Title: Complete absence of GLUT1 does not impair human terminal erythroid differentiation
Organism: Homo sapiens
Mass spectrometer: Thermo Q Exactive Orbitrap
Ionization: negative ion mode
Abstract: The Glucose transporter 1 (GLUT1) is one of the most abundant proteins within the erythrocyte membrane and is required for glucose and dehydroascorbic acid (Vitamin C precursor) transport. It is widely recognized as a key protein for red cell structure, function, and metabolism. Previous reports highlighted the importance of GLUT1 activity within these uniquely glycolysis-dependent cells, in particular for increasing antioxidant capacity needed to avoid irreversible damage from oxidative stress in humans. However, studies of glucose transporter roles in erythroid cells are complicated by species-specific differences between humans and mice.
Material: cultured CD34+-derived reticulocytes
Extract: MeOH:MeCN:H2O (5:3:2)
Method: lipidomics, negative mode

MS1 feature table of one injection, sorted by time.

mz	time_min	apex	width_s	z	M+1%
469.0549	1.02	4.5e4	4	-	-
242.2204	1.02	4.3e4	65	-	-
234.1245	1.02	4.0e4	44	-	-
198.1128	1.02	3.6e4	33	-	-
152.0705	1.02	3.6e4	65	-	-
171.1129	1.02	3.2e4	48	-	-
133.0394	1.02	3.2e4	49	-	-
175.0868	1.02	3.0e4	11	-	-
222.1530	1.02	3.0e4	3	-	-
250.1560	1.02	2.7e4	52	-	-
275.1514	1.02	2.5e4	30	-	-
286.1665	1.02	2.3e4	8	-	-
156.0655	1.02	2.2e4	63	-	-
269.1760	1.02	2.2e4	8	-	-
146.0447	1.02	2.1e4	10	-	-
216.8479	1.02	2.1e4	21	-	-
1177.1777	1.02	2.0e4	22	-	-
243.1348	1.02	1.8e4	17	-	-
153.1022	1.02	1.4e5	67	-	-
176.8581	1.02	1.3e5	29	-	-
183.1130	1.02	1.0e5	69	-	-
182.8558	1.02	8.4e4	30	-	-
130.0398	1.02	8.2e4	53	-	-
305.0684	1.02	7.7e4	6	-	-
313.0786	1.02	6.8e4	67	-	-
169.0973	1.02	6.5e4	67	-	-
222.1244	1.02	6.1e4	26	-	-
179.0817	1.02	6.0e4	43	-	-
435.1871	1.02	5.5e4	4	-	-
269.1508	1.02	5.4e4	67	-	-
165.0659	1.02	5.2e4	14	-	-
235.7256	1.02	5.0e4	3	-	-
275.1650	1.02	4.0e4	7	-	-
202.0288	1.02	3.8e4	4	-	-
148.0756	1.02	3.6e4	33	-	-
146.0712	1.02	3.5e4	45	-	-
328.0588	1.02	3.2e4	8	-	-
250.1446	1.02	3.1e4	7	-	-
203.0287	1.02	3.1e4	35	-	-
261.1354	1.02	3.1e4	7	-	-
245.0428	1.02	2.9e4	7	-	-
189.0772	1.02	2.9e4	5	-	-
190.8585	1.02	2.7e4	13	-	-
193.8540	1.02	2.6e4	26	-	-
213.1239	1.02	2.6e4	45	-	-
168.8352	1.02	2.4e4	14	-	-
180.1133	1.02	2.4e4	39	-	-
242.0512	1.02	2.3e4	4	-	-
246.1247	1.02	2.3e4	33	-	-
149.0596	1.02	2.2e4	14	-	-
201.1490	1.02	2.1e4	5	-	-
219.1133	1.02	2.0e4	49	-	-
249.1354	1.02	1.9e4	9	-	-
156.1020	1.02	1.8e4	58	-	-
216.0355	1.02	1.6e4	4	-	-
178.8581	1.03	1.7e5	30	-	-
347.0146	1.03	1.4e5	4	-	-
182.8607	1.03	1.2e5	28	-	-
212.1035	1.03	4.6e4	66	-	-
612.1477	1.03	3.8e4	3	-	-
278.9815	1.03	2.8e4	8	-	-
875.1450	1.03	2.3e4	13	-	-
179.0704	1.03	2.2e4	10	-	-
212.8449	1.03	1.6e4	5	-	-
217.0293	1.04	7.5e4	6	-	-
210.8483	1.04	7.3e4	28	-	-
209.1289	1.04	5.1e4	67	-	-
272.0892	1.04	2.6e4	3	-	-
191.0819	1.04	2.3e4	15	-	-
271.2280	1.04	1.6e4	26	-	-
195.8546	1.04	1.6e4	4	-	-
211.1082	1.05	8.4e4	67	-	-
153.8675	1.05	3.5e4	11	-	-
151.0753	1.05	2.8e4	6	-	-
166.0612	1.05	1.6e4	9	-	-
215.0323	1.05	1.8e5	8	-	-
165.8363	1.05	7.0e4	13	-	-
217.0477	1.05	4.6e4	8	-	-
186.1572	1.05	3.3e4	65	-	-
196.8538	1.05	3.0e4	30	-	-
167.8333	1.05	2.8e4	9	-	-
265.1442	1.05	2.8e4	3	-	-
134.8955	1.05	2.7e4	5	-	-
163.0602	1.05	2.0e4	26	-	-
132.8665	1.05	1.7e4	5	-	-
163.8392	1.06	6.9e4	12	-	-
209.8492	1.06	6.5e4	30	-	-
164.0203	1.06	2.9e4	24	-	-
662.1013	1.06	1.8e4	2	-	-
157.0506	1.06	1.6e4	8	-	-
189.9788	1.06	1.6e4	22	-	-
208.8481	1.06	4.8e4	28	-	-
216.1236	1.06	2.8e4	65	-	-
452.1344	1.06	2.2e4	2	-	-
168.1132	1.06	2.0e4	15	-	-
181.1588	1.06	1.8e4	3	-	-
144.8652	1.06	1.8e4	9	-	-
150.0008	1.06	1.5e4	25	-	-
257.1756	1.06	1.2e4	7	-	-
354.0610	1.07	6.6e4	9	-	-
214.8509	1.07	4.0e4	30	-	-
145.0971	1.07	1.8e4	22	-	-
238.1558	1.07	1.7e4	25	-	-
198.1241	1.07	1.3e4	6	-	-
323.1861	1.08	2.2e4	3	-	-
226.1809	1.08	1.7e4	3	-	-
192.0771	1.08	1.6e4	24	-	-
218.9579	1.08	1.1e4	8	-	-
201.0766	1.08	1.1e4	4	-	-
167.1431	1.09	3.5e4	3	-	-
321.1321	1.09	3.4e4	3	-	-
266.1034	1.09	3.2e4	3	-	-
209.1178	1.09	1.7e4	18	-	-
182.0576	1.09	1.6e4	2	-	-
179.1068	1.09	1.5e4	4	-	-
307.1915	1.10	4.2e4	3	-	-
192.8558	1.10	1.8e4	10	-	-
283.1089	1.10	1.7e4	2	-	-
286.2025	1.10	1.5e4	2	-	-
175.9615	1.10	1.2e4	2	-	-
289.1668	1.10	1.1e4	5	-	-
235.1448	1.10	1.1e4	8	-	-
263.1288	1.10	8.7e4	4	-	-
279.2330	1.10	3.3e4	64	-	-
283.1916	1.10	3.1e4	9	-	-
526.2224	1.10	1.3e4	2	-	-
212.9099	1.10	1.2e4	8	-	-
301.1664	1.10	1.0e4	5	-	-
251.1399	1.10	9.9e3	2	-	-
253.1081	1.11	1.4e4	4	-	-
238.1194	1.11	1.3e4	6	-	-
245.1399	1.12	1.0e4	7	-	-
295.2278	1.12	9.2e3	4	-	-
207.1384	1.13	3.7e4	4	-	-
251.1650	1.13	3.5e4	5	-	-
307.1551	1.13	4.2e4	3	-	-
170.0813	1.13	2.5e4	64	-	-
143.0814	1.13	1.3e4	18	-	-
177.0661	1.13	1.3e4	21	-	-
162.0186	1.13	1.2e4	21	-	-
181.0862	1.13	1.2e4	3	-	-
289.1295	1.13	1.1e4	3	-	-
267.1353	1.13	1.0e4	4	-	-
337.1659	1.13	9.7e3	3	-	-
362.9698	1.14	9.5e4	3	-	-
296.9779	1.14	1.8e4	2	-	-
301.1212	1.14	1.6e4	3	-	-
240.8705	1.14	1.6e4	20	-	-
243.1347	1.14	1.0e4	3	-	-
227.1075	1.15	2.3e4	4	-	-
175.1331	1.15	9.1e3	5	-	-
235.1336	1.15	5.9e4	5	-	-
467.3015	1.15	1.3e4	2	-	-
235.9611	1.15	1.1e4	5	-	-
273.1353	1.15	9.0e3	4	-	-
976.4851	1.17	3.3e4	5	1	53
283.0646	1.17	2.2e4	3	-	-
264.1352	1.17	9.1e3	4	-	-
227.1649	1.18	1.1e5	14	1	14
669.4012	1.18	8.7e4	3	1	39
307.0801	1.18	1.7e4	3	-	-
189.0773	1.18	1.2e4	8	-	-
673.1870	1.18	1.0e5	3	1	35
267.1140	1.18	3.8e4	3	-	-
237.9731	1.18	1.6e4	12	-	-
267.1604	1.18	1.2e4	2	-	-
214.1525	1.18	1.1e4	6	-	-
299.1351	1.19	6.1e4	3	-	-
315.1128	1.19	4.8e4	4	-	-
255.1003	1.19	4.0e4	3	-	-
166.9927	1.19	3.4e4	65	-	-
325.1657	1.19	2.1e4	4	-	-
132.9222	1.19	1.2e4	21	-	-
334.0829	1.20	8.0e4	3	-	-
333.0854	1.20	7.2e4	3	-	-
156.9166	1.20	2.5e4	3	-	-
335.0797	1.20	2.3e4	3	-	-
157.3274	1.20	2.0e4	4	-	-
289.1445	1.20	1.8e4	3	-	-
225.1104	1.20	1.4e4	4	-	-
237.1241	1.20	1.4e4	22	-	-
265.1808	1.20	1.1e4	3	-	-
248.0798	1.20	1.1e4	3	-	-
182.9495	1.20	1.0e4	11	-	-
499.2703	1.20	4.0e4	3	1	32
181.1226	1.20	1.6e4	21	-	-
225.1604	1.20	1.4e4	25	-	-
234.1578	1.20	1.2e4	7	-	-
231.1429	1.20	1.2e4	5	-	-
239.0668	1.20	1.2e4	14	-	-
490.2294	1.21	3.5e4	3	1	25
305.1761	1.21	2.2e4	4	-	-
213.9078	1.21	1.7e4	26	-	-
211.0972	1.21	1.3e4	3	-	-
238.8697	1.21	1.2e4	7	-	-
817.1562	1.21	1.1e4	7	-	-
245.1181	1.22	3.7e4	3	-	-
487.2548	1.22	2.2e4	3	-	-
427.2336	1.22	1.9e4	3	-	-
131.0338	1.22	1.2e4	17	-	-
345.1681	1.23	2.6e4	3	-	-
218.1672	1.23	2.2e4	3	-	-
179.1011	1.23	1.2e4	10	-	-
409.2231	1.23	5.5e4	3	1	23
448.3070	1.23	1.7e4	2	-	-
237.9732	1.23	1.4e4	4	-	-
166.0395	1.23	1.2e4	11	-	-
308.1616	1.23	9.0e3	5	-	-
160.0969	1.23	8.7e3	3	-	-
277.1445	1.24	4.0e4	3	-	-
446.2032	1.24	1.9e4	3	-	-
241.1191	1.24	1.1e4	17	-	-
194.0815	1.24	1.1e4	6	-	-
167.1180	1.24	1.0e4	6	-	-
216.9939	1.24	1.0e4	6	-	-
158.0893	1.25	1.1e4	12	-	-
244.1552	1.25	9.3e3	2	-	-
201.0766	1.25	8.6e3	2	-	-
345.1559	1.26	3.7e4	4	-	-
321.1710	1.26	1.8e4	2	-	-
405.1771	1.26	1.2e4	3	-	-
235.9608	1.26	1.2e4	5	-	-
218.9579	1.26	1.1e4	4	-	-
1158.1670	1.26	1.1e4	5	1	112
234.9633	1.26	8.9e3	4	-	-
219.1246	1.26	8.1e3	3	-	-
267.1140	1.26	7.3e4	2	1	16
287.1141	1.26	3.8e4	4	-	-
202.9868	1.26	2.4e4	44	-	-
174.9331	1.26	1.4e4	25	-	-
343.1763	1.26	1.4e4	2	-	-
365.1969	1.27	6.6e4	3	1	21
265.1808	1.27	4.4e4	5	-	-
261.1501	1.27	3.5e4	3	-	-
224.1287	1.27	1.0e4	7	-	-
815.1782	1.27	1.0e4	3	-	-
281.1759	1.28	6.0e4	4	-	-
269.1313	1.28	4.6e4	2	-	-
241.0718	1.28	2.1e4	6	-	-
483.1516	1.28	1.4e4	7	-	-
216.9917	1.28	1.2e4	23	-	-
201.1490	1.28	1.0e4	7	-	-
335.1866	1.28	1.9e4	4	-	-
222.0768	1.28	1.7e4	2	-	-
785.1728	1.29	5.9e4	2	-	-
179.1068	1.29	2.6e4	3	-	-
610.3360	1.29	1.3e4	6	-	-
198.0765	1.29	1.1e4	9	-	-
894.1556	1.29	9.8e3	11	-	-
373.1423	1.30	9.5e4	3	-	-
193.1591	1.30	6.1e4	3	-	-
279.1601	1.30	3.8e4	3	-	-
379.1551	1.30	3.7e4	3	-	-
285.2071	1.30	3.5e4	5	-	-
375.1393	1.30	2.4e4	2	-	-
237.1493	1.30	1.1e4	11	-	-
160.9728	1.30	9.6e3	6	-	-
331.1526	1.31	1.4e4	3	-	-
453.1684	1.31	1.4e4	7	-	-
323.1864	1.31	1.2e4	7	-	-
817.1563	1.31	1.1e4	2	-	-
166.0625	1.32	1.3e5	3	-	-
151.0390	1.32	5.5e4	3	-	-
160.9343	1.32	3.3e4	57	-	-
167.0704	1.32	2.8e4	4	-	-
271.9405	1.32	2.5e4	21	-	-
469.2441	1.32	2.5e4	2	-	-
301.1444	1.32	2.1e4	25	-	-
143.9902	1.32	2.0e4	23	-	-
286.1662	1.32	1.9e4	22	-	-
237.9732	1.32	1.5e4	7	-	-
241.1083	1.32	1.1e4	8	-	-
1115.2121	1.32	1.1e4	18	-	-
353.2331	1.32	1.0e4	3	-	-
173.0711	1.32	1.0e4	6	-	-
251.1400	1.32	8.5e3	4	-	-
475.2006	1.32	6.9e4	2	-	-
243.1963	1.32	4.6e4	8	-	-
185.0811	1.32	2.2e4	26	-	-
319.1916	1.32	2.1e4	4	-	-
164.0707	1.32	1.5e4	24	-	-
245.1397	1.32	1.0e4	3	-	-
448.3069	1.33	6.5e4	2	1	43
275.1512	1.33	1.1e4	2	-	-
273.1351	1.33	1.1e4	11	-	-
271.1916	1.33	1.1e4	8	-	-
252.1354	1.33	9.5e3	4	-	-
138.0661	1.33	9.1e3	3	-	-
427.2336	1.34	5.8e4	2	1	26
487.2550	1.34	4.7e4	2	-	-
305.1761	1.34	1.3e4	2	-	-
295.2279	1.34	1.2e4	7	-	-
253.1555	1.34	1.2e4	10	-	-
803.1061	1.34	1.2e4	5	-	-
173.0923	1.34	1.2e4	7	-	-
246.1247	1.34	1.1e4	5	-	-
490.2293	1.34	2.2e4	2	-	-
219.0067	1.34	2.0e4	58	-	-
229.1805	1.34	1.9e4	19	-	-
255.1602	1.34	1.5e4	21	-	-
222.9521	1.34	1.2e4	6	-	-
969.1878	1.34	1.1e4	15	-	-
217.0134	1.34	1.1e4	20	-	-
243.1600	1.35	1.2e5	3	1	17
495.2600	1.35	1.2e5	2	1	26
271.1190	1.35	1.7e4	6	-	-
395.2436	1.35	1.6e4	9	-	-
187.0090	1.35	1.6e4	24	-	-
244.1554	1.35	1.1e4	4	-	-
291.1603	1.36	1.1e5	4	1	16
289.1298	1.36	4.9e4	3	-	-
208.9496	1.36	4.2e4	50	-	-
267.1966	1.36	3.2e4	4	-	-
207.1022	1.36	2.8e4	3	-	-
219.1386	1.36	2.0e4	4	-	-
383.2076	1.37	8.7e4	3	-	-
175.0756	1.37	2.1e4	2	-	-
199.1153	1.38	1.2e5	3	-	-
281.2486	1.38	6.4e4	67	1	20
343.1402	1.38	4.8e4	3	-	-
376.0757	1.38	1.9e4	3	-	-
227.1284	1.38	1.6e4	23	-	-
333.2074	1.38	1.5e4	3	-	-
221.1178	1.38	1.5e4	12	-	-
218.9579	1.38	1.0e4	5	-	-
411.2388	1.39	1.4e5	3	1	26
295.1088	1.39	5.8e4	2	-	-
335.2227	1.39	2.0e4	6	-	-
224.1405	1.39	1.7e4	6	-	-
171.0766	1.39	1.3e4	23	-	-
298.0466	1.39	1.3e4	8	-	-
181.0862	1.39	1.1e4	12	-	-
283.1106	1.40	2.3e4	2	-	-
204.0257	1.40	1.7e4	25	-	-
142.0862	1.40	1.5e4	22	-	-
250.1557	1.40	1.2e4	4	-	-
188.0921	1.40	1.0e4	6	-	-
162.0479	1.40	9.5e3	6	-	-
248.0797	1.41	1.6e5	7	2	27
191.9830	1.41	1.0e5	47	-	-
191.1069	1.41	9.6e4	3	-	-
697.1778	1.41	3.6e4	2	-	-
236.9915	1.41	2.7e4	25	-	-
257.1756	1.41	1.6e4	16	-	-
305.1974	1.41	1.4e4	14	-	-
153.0910	1.41	1.4e4	24	-	-
267.1603	1.41	1.4e4	6	-	-
371.2439	1.41	1.4e4	5	-	-
299.0264	1.41	1.3e4	22	-	-
815.1777	1.41	1.1e4	8	-	-
273.1528	1.42	1.6e5	3	1	17
202.0257	1.42	1.4e5	56	-	-
306.0765	1.42	1.3e5	3	1	13
539.3378	1.42	5.2e4	3	-	-
490.2293	1.42	3.5e4	3	-	-
168.0016	1.42	2.6e4	25	-	-
227.0216	1.42	2.1e4	2	-	-
132.9950	1.42	1.9e4	2	-	-
162.9389	1.42	1.8e4	22	-	-
249.0776	1.42	1.3e4	4	-	-
846.4220	1.43	1.2e5	3	1	53
445.1865	1.43	3.4e4	3	-	-
346.9747	1.43	2.4e4	2	-	-
261.1498	1.43	2.4e4	3	-	-
225.9262	1.43	1.2e4	8	-	-
201.0763	1.43	1.1e4	7	-	-
265.1557	1.43	1.0e4	3	-	-
199.0789	1.43	1.3e5	2	-	-
349.2020	1.43	9.2e4	2	-	-
247.1004	1.43	7.1e4	2	-	-
249.1858	1.43	6.9e4	4	1	22
380.1746	1.43	6.4e4	2	-	-
200.8582	1.43	4.4e4	18	-	-
353.1555	1.43	4.1e4	2	-	-
171.8843	1.43	3.0e4	12	-	-
417.1918	1.43	2.8e4	17	-	-
247.8920	1.43	2.6e4	8	-	-
177.0215	1.43	2.3e4	2	-	-
147.0471	1.43	2.1e4	2	-	-
216.8798	1.43	1.9e4	16	-	-
168.9884	1.43	1.9e4	8	-	-
359.0146	1.43	1.3e4	13	-	-
241.1080	1.43	1.3e4	2	-	-
201.1489	1.43	1.3e4	3	-	-
633.3103	1.44	4.8e4	3	1	40
190.9852	1.44	2.9e4	40	-	-
248.1655	1.44	2.1e4	2	-	-
453.1685	1.44	1.8e4	8	-	-
237.9741	1.44	1.6e4	2	-	-
474.2343	1.45	1.5e5	3	1	23
367.1760	1.45	4.6e4	2	-	-
138.0184	1.45	1.6e4	25	-	-
211.9187	1.45	1.5e4	21	-	-
192.9807	1.45	1.3e4	23	-	-
166.0394	1.45	9.9e3	5	-	-
350.2336	1.45	7.7e4	2	-	-
253.1808	1.45	7.1e4	4	-	-
310.1742	1.45	3.8e4	3	-	-
257.2119	1.45	3.2e4	4	-	-
368.2157	1.45	2.3e4	3	-	-
